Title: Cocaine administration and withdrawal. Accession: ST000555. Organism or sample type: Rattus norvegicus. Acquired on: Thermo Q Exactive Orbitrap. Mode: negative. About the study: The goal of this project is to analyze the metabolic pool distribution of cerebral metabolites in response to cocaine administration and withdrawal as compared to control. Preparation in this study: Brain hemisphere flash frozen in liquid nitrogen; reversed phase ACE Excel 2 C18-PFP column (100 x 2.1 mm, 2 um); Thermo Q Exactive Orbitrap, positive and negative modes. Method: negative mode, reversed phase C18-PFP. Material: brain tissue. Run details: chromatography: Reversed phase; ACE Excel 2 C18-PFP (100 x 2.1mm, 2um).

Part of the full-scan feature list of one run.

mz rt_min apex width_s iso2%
296.1 1.83 1.4e5 2 2
364.2 1.83 8.0e4 2 8
411.2 1.87 7.1e4 2 13
453.3 1.89 5.2e4 2 -
526.3 1.89 4.3e4 2 14
414.2 1.89 3.5e4 2 -
172.1 1.89 1.0e6 2 1
171.3 1.89 1.1e5 2 -
345.1 1.89 5.2e4 2 10
715.4 1.89 3.6e4 2 -
188.1 1.91 6.8e4 2 -
549.2 1.92 8.9e4 2 -
164.0 1.92 1.3e6 2 1
328.9 1.92 5.5e4 2 -
683.0 1.92 5.4e4 2 -
369.1 1.92 4.1e4 2 13
368.2 1.93 6.4e4 2 -
274.1 1.94 3.3e5 2 7
217.0 1.95 5.0e4 2 -
434.1 1.95 3.5e4 2 -
266.0 1.97 6.9e4 2 8
680.2 1.99 4.3e4 3 -
345.1 2.01 5.5e4 2 8
235.1 2.04 7.6e4 2 -
258.0 2.05 1.3e5 2 7
777.1 2.05 5.1e4 2 20
518.2 2.06 3.7e5 2 6
680.3 2.07 4.8e4 2 -
188.0 2.10 3.0e5 2 2
326.1 2.10 2.3e5 2 5
515.0 2.10 1.0e5 2 8
653.0 2.10 5.5e4 2 13
144.0 2.10 3.7e4 2 -
363.1 2.10 3.8e4 2 -
682.9 2.13 9.8e4 2 11
518.2 2.13 8.1e4 2 -
645.1 2.13 4.8e4 2 -
876.0 2.13 4.0e4 2 -
712.9 2.13 1.6e6 2 8
712.2 2.13 1.6e5 2 -
356.1 2.14 2.4e6 2 3
564.9 2.14 6.6e5 2 8
194.1 2.14 5.1e4 2 -
751.8 2.14 3.9e4 3 -
208.1 2.15 2.9e6 2 2
417.1 2.15 4.2e5 2 7
564.2 2.15 2.7e5 3 -
416.3 2.15 2.0e5 2 -
722.0 2.15 1.7e5 2 -
395.3 2.15 6.1e4 2 8
365.1 2.15 3.9e5 2 4
207.1 2.15 2.4e5 3 -
574.0 2.15 1.2e5 2 -
563.8 2.15 6.8e4 3 -
731.1 2.15 4.0e4 3 13
412.1 2.16 3.4e5 2 6
559.8 2.16 8.0e4 2 -
411.2 2.16 7.6e4 2 -
569.9 2.16 4.4e4 2 -
434.3 2.16 4.3e4 2 -
549.2 2.17 4.6e4 2 -
340.1 2.17 3.6e4 2 10
203.1 2.17 2.4e6 2 1
407.0 2.17 8.4e5 2 4
544.1 2.17 2.9e5 2 8
272.1 2.17 1.0e5 2 8
429.2 2.17 9.0e4 2 6
633.3 2.17 8.4e4 2 -
839.1 2.17 4.8e4 2 18
427.2 2.18 1.0e5 2 -
552.2 2.18 4.0e4 3 17
518.2 2.18 3.8e4 2 -
551.2 2.18 3.8e4 2 -
222.1 2.19 5.7e4 2 -
241.1 2.19 4.5e4 2 8
356.1 2.23 2.8e5 2 -
712.8 2.23 6.6e4 2 12
416.2 2.23 3.6e4 2 13
249.1 2.26 2.5e5 2 2
499.0 2.26 6.2e4 1 9
423.2 2.28 5.6e4 2 9
701.7 2.28 4.2e4 1 -
194.1 2.29 1.9e5 2 2
258.1 2.33 3.6e4 2 -
122.0 2.36 4.3e4 2 -
248.0 2.37 3.7e4 2 8
389.1 2.38 4.9e4 2 7
269.1 2.40 4.5e4 2 9
322.1 2.41 3.6e4 2 6
224.0 2.43 8.7e4 2 -
231.1 2.44 1.2e5 2 -
309.1 2.57 4.9e4 2 8
414.1 2.60 1.7e5 3 6
389.1 2.63 3.7e5 2 9
755.0 2.63 3.9e4 2 6
225.2 2.65 5.6e4 23 -
422.1 2.68 6.1e4 9 -
446.1 2.71 8.2e4 2 8
414.1 2.73 1.0e5 2 -
187.0 2.74 9.5e4 2 8
400.2 2.76 3.6e5 2 4
800.9 2.76 8.3e4 2 20
739.1 2.83 6.6e4 2 -
336.1 2.88 5.4e4 2 12
330.1 2.88 4.7e4 2 29
494.9 2.88 3.7e4 2 -
198.0 2.88 4.6e6 2 -
200.0 2.88 1.5e6 2 1
396.9 2.88 1.2e6 2 -
398.9 2.88 7.6e5 2 18
419.1 2.88 1.4e5 3 -
821.0 2.88 1.1e5 2 -
819.0 2.88 8.1e4 2 -
421.1 2.88 7.6e4 3 -
822.9 2.88 6.1e4 2 22
618.1 2.88 5.2e4 3 -
620.1 2.88 4.9e4 3 -
396.3 2.89 1.5e5 3 -
471.2 2.89 5.6e4 2 9
748.8 2.89 3.9e4 3 -
640.0 2.89 3.5e4 3 -
736.1 2.91 9.3e4 2 -
443.9 2.91 3.6e4 2 -
605.9 2.92 1.1e5 2 -
537.1 2.92 8.6e4 2 14
898.0 2.92 8.1e4 2 -
783.2 2.92 3.8e4 2 23
900.1 2.92 3.6e4 3 24
922.7 2.92 3.6e4 3 -
360.1 2.93 5.1e5 5 -
245.1 2.93 2.9e5 2 2
723.0 2.93 1.8e5 3 25
362.1 2.93 1.8e5 4 4
607.9 2.93 5.1e4 2 5
720.3 2.93 4.6e4 5 -
491.1 2.93 3.8e4 3 -
720.9 2.94 2.5e5 4 -
743.2 2.94 5.1e4 3 -
745.1 2.94 4.7e4 4 -
735.9 2.98 8.6e4 2 -
255.1 3.00 6.9e5 2 2
750.9 3.00 2.9e5 2 18
375.2 3.00 5.5e4 2 -
773.0 3.00 4.7e4 2 -
265.1 3.06 3.2e5 2 6
530.9 3.06 5.3e4 1 18
970.2 3.07 3.6e4 2 -
293.1 3.09 1.2e5 2 8
244.0 3.12 8.0e5 2 1
486.8 3.12 2.5e5 2 -
484.7 3.12 1.7e5 2 -
488.8 3.12 1.3e5 2 6
226.1 3.12 1.2e5 2 -
486.1 3.12 1.0e5 2 -
511.0 3.12 4.7e4 2 5
619.4 3.12 4.2e4 3 11
228.1 3.12 4.2e4 2 -
242.0 3.12 8.6e5 2 -
509.0 3.12 8.0e4 3 -
507.0 3.12 4.5e4 2 -
528.3 3.14 1.1e5 2 6
952.2 3.46 7.9e4 2 -
596.5 3.46 4.1e4 2 -
851.3 3.47 4.3e4 4 -
850.7 3.48 3.9e4 3 -
329.3 3.49 5.2e4 2 -
849.8 3.54 3.6e4 2 -
748.0 3.59 3.5e4 2 -
451.4 3.60 1.4e5 2 5
799.0 3.60 7.1e4 2 -
638.9 3.60 4.1e4 2 3
513.0 3.60 8.9e4 2 9
410.3 3.66 3.6e4 3 7
933.7 3.70 4.7e4 3 -
257.2 3.74 4.3e4 2 -
869.6 3.81 5.7e4 3 23
457.2 3.83 6.2e4 2 11
596.9 3.92 3.6e4 2 -
647.8 3.93 4.7e4 2 -
863.8 3.93 3.5e4 2 -
680.1 3.96 3.8e4 3 -
731.0 3.97 3.7e4 3 -
680.3 3.97 3.6e4 2 -
158.2 4.06 2.6e6 2 1
157.3 4.07 4.6e5 2 -
156.2 4.07 6.6e4 2 -
487.3 4.11 8.9e5 2 5
243.2 4.11 2.6e5 2 -
509.3 4.11 1.2e5 3 7
975.4 4.11 9.8e4 2 22
997.4 4.11 6.6e4 2 28
444.2 4.13 4.4e4 2 8
283.2 4.13 1.7e5 2 3
594.3 4.13 4.0e4 2 11
410.3 4.16 4.3e4 2 9
444.3 4.17 1.1e5 2 -
446.3 4.22 4.3e4 2 9
549.5 4.31 4.0e4 2 10
285.2 4.40 4.3e5 2 3
142.2 4.40 4.6e4 2 -
